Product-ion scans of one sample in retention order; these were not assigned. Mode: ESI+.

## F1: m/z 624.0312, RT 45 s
+ (up to 5%): 393.970 558.015
++ (5 to 25%): 477.988 540.005
++++ (over 60%): 622.029

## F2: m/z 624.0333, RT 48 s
+ (up to 5%): 331.953 413.974 455.984 475.994 477.989 624.032
++ (5 to 25%): 393.971 540.005 558.016
++++ (over 60%): 622.029

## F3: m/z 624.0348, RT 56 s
+ (up to 5%): 393.969 413.977 455.985 475.991
++ (5 to 25%): 477.987 540.003 558.016
++++ (over 60%): 622.029

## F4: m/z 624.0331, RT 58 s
+ (up to 5%): 351.959 415.969 475.993 541.009 558.018 624.038
++ (5 to 25%): 455.987 477.989 540.006
++++ (over 60%): 622.029

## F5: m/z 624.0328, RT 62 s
+ (up to 5%): 331.951 393.970 455.985 475.991 624.032
++ (5 to 25%): 477.989 540.006 558.015
++++ (over 60%): 622.029

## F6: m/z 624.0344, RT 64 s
+ (up to 5%): 393.969 415.970 455.986 624.033
++ (5 to 25%): 477.988 540.005 558.018
++++ (over 60%): 622.029

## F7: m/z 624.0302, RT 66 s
+ (up to 5%): 331.951 393.969 415.971 475.991 624.034
++ (5 to 25%): 477.988 540.005 558.014
++++ (over 60%): 622.029

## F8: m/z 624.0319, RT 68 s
+ (up to 5%): 393.971 413.976 415.969 455.985 475.993 624.031
++ (5 to 25%): 477.987 540.005 558.013
++++ (over 60%): 622.028

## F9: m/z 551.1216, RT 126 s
+ (up to 5%): 231.019 323.037 387.057 423.082
++ (5 to 25%): 135.043 145.027 164.041 213.005 255.013 374.074 393.046 411.059 429.069
++++ (over 60%): 163.038

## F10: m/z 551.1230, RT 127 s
+ (up to 5%): 371.224 375.038 405.067
++ (5 to 25%): 135.043 145.028 164.043 213.007 273.025 374.071 393.049 411.060 412.059 429.067
++++ (over 60%): 163.038

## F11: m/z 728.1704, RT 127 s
+ (up to 5%): 355.104 374.073 405.070
++ (5 to 25%): 145.027 164.042 215.050 359.073 378.083 393.051 411.056 429.068 585.114
++++ (over 60%): 163.038 377.083

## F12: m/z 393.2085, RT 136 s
+ (up to 5%): 163.040
++ (5 to 25%): 149.021
++++ (over 60%): 393.208

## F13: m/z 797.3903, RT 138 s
+ (up to 5%): 163.039 409.114
++ (5 to 25%): 412.202
+++ (25 to 60%): 410.185
++++ (over 60%): 409.183 411.198

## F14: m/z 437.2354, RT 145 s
++ (5 to 25%): 435.219
++++ (over 60%): 437.234

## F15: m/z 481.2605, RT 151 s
+ (up to 5%): 182.066
++++ (over 60%): 481.259

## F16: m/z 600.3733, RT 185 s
++ (5 to 25%): 133.101 141.053 159.064 187.148 271.058 272.059 301.070 302.074 303.075 343.224 361.238 422.328
+++ (25 to 60%): 113.059
++++ (over 60%): 600.374

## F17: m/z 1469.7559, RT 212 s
+++ (25 to 60%): 133.100 145.101 159.116 243.084 281.189 285.221 297.184 427.246
++++ (over 60%): 187.147 299.199 303.230 321.241 445.257 463.269

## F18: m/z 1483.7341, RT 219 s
++ (5 to 25%): 145.099 219.173 255.210 443.240
+++ (25 to 60%): 111.079 241.106 297.183 301.214 315.193 333.205 461.250 480.265 497.272
++++ (over 60%): 479.264

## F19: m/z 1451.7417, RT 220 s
+++ (25 to 60%): 149.131 159.116 185.130 199.147 243.085 269.225 287.236 297.183 409.235 427.244
++++ (over 60%): 187.147 299.199 445.256 463.268

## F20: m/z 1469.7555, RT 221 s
+++ (25 to 60%): 187.147 205.120 285.220 297.183 299.200 321.241 445.257 497.273
++++ (over 60%): 241.106 303.230 315.195 333.205 461.251 479.262

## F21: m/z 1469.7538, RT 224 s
+++ (25 to 60%): 145.100 147.115 159.115 201.163 297.185 315.195 333.205 443.240 445.257 461.251 463.266 497.274
++++ (over 60%): 241.106 479.263

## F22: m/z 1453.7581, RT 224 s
+++ (25 to 60%): 151.111 159.116 207.137 217.121 235.132 241.106 299.200 317.210 427.246 446.260 464.271 481.280
++++ (over 60%): 445.256 463.268

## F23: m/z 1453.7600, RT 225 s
+++ (25 to 60%): 133.100 189.127 207.137 217.121 223.095 299.200 317.211 427.248 446.261 464.270
++++ (over 60%): 235.131 241.106 445.257 463.268

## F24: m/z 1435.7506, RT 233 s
+++ (25 to 60%): 133.100 145.100 159.115 185.131 203.178 243.084 269.225 281.188 297.183 427.245
++++ (over 60%): 187.147 299.200 445.256 463.268

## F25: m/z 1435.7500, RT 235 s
+++ (25 to 60%): 145.101 185.132 203.178 243.085 269.225 281.187 297.184 409.235 463.266
++++ (over 60%): 159.116 187.147 299.199 427.247 445.256

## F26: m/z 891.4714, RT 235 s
++ (5 to 25%): 175.148 395.202 396.206 423.233 491.224 519.252 521.273 699.316 712.410 714.422 889.457
+++ (25 to 60%): 711.407
++++ (over 60%): 713.423 891.471

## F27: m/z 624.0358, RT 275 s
+ (up to 5%): 331.955 393.971 413.976 415.969 455.985 558.016
++ (5 to 25%): 475.994 477.989 540.005
++++ (over 60%): 622.029

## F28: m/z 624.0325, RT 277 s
+ (up to 5%): 455.985 558.017 624.032
++ (5 to 25%): 393.969 477.990 540.006
++++ (over 60%): 622.030

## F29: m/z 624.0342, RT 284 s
+ (up to 5%): 455.984 475.990 558.018 624.033
++ (5 to 25%): 393.969 477.990 540.004
++++ (over 60%): 622.029

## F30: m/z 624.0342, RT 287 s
+ (up to 5%): 351.958 393.971 455.987 475.994 624.032
++ (5 to 25%): 477.990 540.006 558.015
++++ (over 60%): 622.028

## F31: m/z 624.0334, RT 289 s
+ (up to 5%): 393.969 413.975 455.986 475.994
++ (5 to 25%): 477.988 540.007 558.015
++++ (over 60%): 622.029

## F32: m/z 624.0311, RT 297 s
+ (up to 5%): 393.969 475.988
++ (5 to 25%): 477.988 540.004 558.016
++++ (over 60%): 622.029

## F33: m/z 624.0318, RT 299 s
+ (up to 5%): 475.991 624.037
++ (5 to 25%): 393.969 477.986 540.004 558.015
++++ (over 60%): 622.029

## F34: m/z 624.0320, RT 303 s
+ (up to 5%): 413.975 415.971 475.992 541.003 624.031
++ (5 to 25%): 455.987 477.989 540.005 558.014
++++ (over 60%): 622.030

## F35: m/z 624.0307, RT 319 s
+ (up to 5%): 331.951 413.977 455.983 475.993 558.016 624.033
++ (5 to 25%): 477.987 540.003
++++ (over 60%): 622.029

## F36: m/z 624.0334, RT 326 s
+ (up to 5%): 331.949 349.958 415.971 541.009 624.034
++ (5 to 25%): 393.968 455.988 475.991 477.988 540.004 558.015
++++ (over 60%): 622.030

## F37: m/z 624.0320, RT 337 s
+ (up to 5%): 393.972 477.990 541.002
++ (5 to 25%): 475.989 540.004 558.017 624.031
++++ (over 60%): 622.028

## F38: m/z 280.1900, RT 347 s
+ (up to 5%): 150.089 152.105 195.087
++ (5 to 25%): 225.129
++++ (over 60%): 224.127 280.190

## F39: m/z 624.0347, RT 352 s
+ (up to 5%): 331.952 415.971 475.994 558.017 624.031
++ (5 to 25%): 393.970 477.988 540.005
++++ (over 60%): 622.029

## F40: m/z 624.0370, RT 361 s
+ (up to 5%): 415.965 455.987 475.992 624.031
++ (5 to 25%): 477.986 540.006 558.014
++++ (over 60%): 622.029

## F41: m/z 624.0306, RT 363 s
+ (up to 5%): 413.978 541.006
++ (5 to 25%): 393.974 455.987 475.996 477.990 540.004 558.016
++++ (over 60%): 622.029

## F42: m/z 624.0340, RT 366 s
+ (up to 5%): 393.968 413.978 475.993 624.035
++ (5 to 25%): 477.991 540.005 558.015
++++ (over 60%): 622.029

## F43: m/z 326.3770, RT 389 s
++ (5 to 25%): 186.220
++++ (over 60%): 326.376

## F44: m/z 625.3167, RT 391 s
+ (up to 5%): 414.977 478.990
++ (5 to 25%): 191.106 291.938 393.971 413.977 455.989 477.986 540.004
+++ (25 to 60%): 623.031
++++ (over 60%): 622.028

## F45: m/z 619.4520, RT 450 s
++ (5 to 25%): 289.952 293.170 333.947 351.961 393.971 413.975 415.966 475.991 478.984 541.009
+++ (25 to 60%): 331.952 558.009
++++ (over 60%): 477.988 540.006

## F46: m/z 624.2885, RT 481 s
+ (up to 5%): 331.952 393.972 415.972 535.272 573.252
++ (5 to 25%): 455.987 475.991 477.993 540.005 545.254 558.014 605.273 606.275
++++ (over 60%): 622.028

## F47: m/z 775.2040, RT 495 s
++ (5 to 25%): 335.253 547.274 548.274 609.295
+++ (25 to 60%): 608.293
++++ (over 60%): 607.291

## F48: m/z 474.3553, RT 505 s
+ (up to 5%): 471.370 472.340
++ (5 to 25%): 363.230
+++ (25 to 60%): 362.228
++++ (over 60%): 474.353

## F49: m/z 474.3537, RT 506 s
+ (up to 5%): 197.083 250.105 363.230 471.365
++ (5 to 25%): 362.229
++++ (over 60%): 474.355

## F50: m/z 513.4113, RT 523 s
++++ (over 60%): 513.412

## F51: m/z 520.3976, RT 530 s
+ (up to 5%): 163.110 409.283
++ (5 to 25%): 149.095 190.121 191.106 209.115 232.132 251.146 279.140 296.147 408.271
+++ (25 to 60%): 278.137 520.398
++++ (over 60%): 250.142

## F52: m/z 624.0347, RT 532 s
+ (up to 5%): 289.942 393.970 455.984 475.990
++ (5 to 25%): 477.989 540.006 558.017
++++ (over 60%): 622.028

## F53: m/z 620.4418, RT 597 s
++ (5 to 25%): 558.020
+++ (25 to 60%): 193.080 309.947 475.988 477.988
++++ (over 60%): 192.075 540.003

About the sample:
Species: Capsicum annuum
Acquired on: maXis
Method: maXis QTOF, C18, positive mode
Material: yellow leaf
Title: 3D Nightshade MaXis
Tags: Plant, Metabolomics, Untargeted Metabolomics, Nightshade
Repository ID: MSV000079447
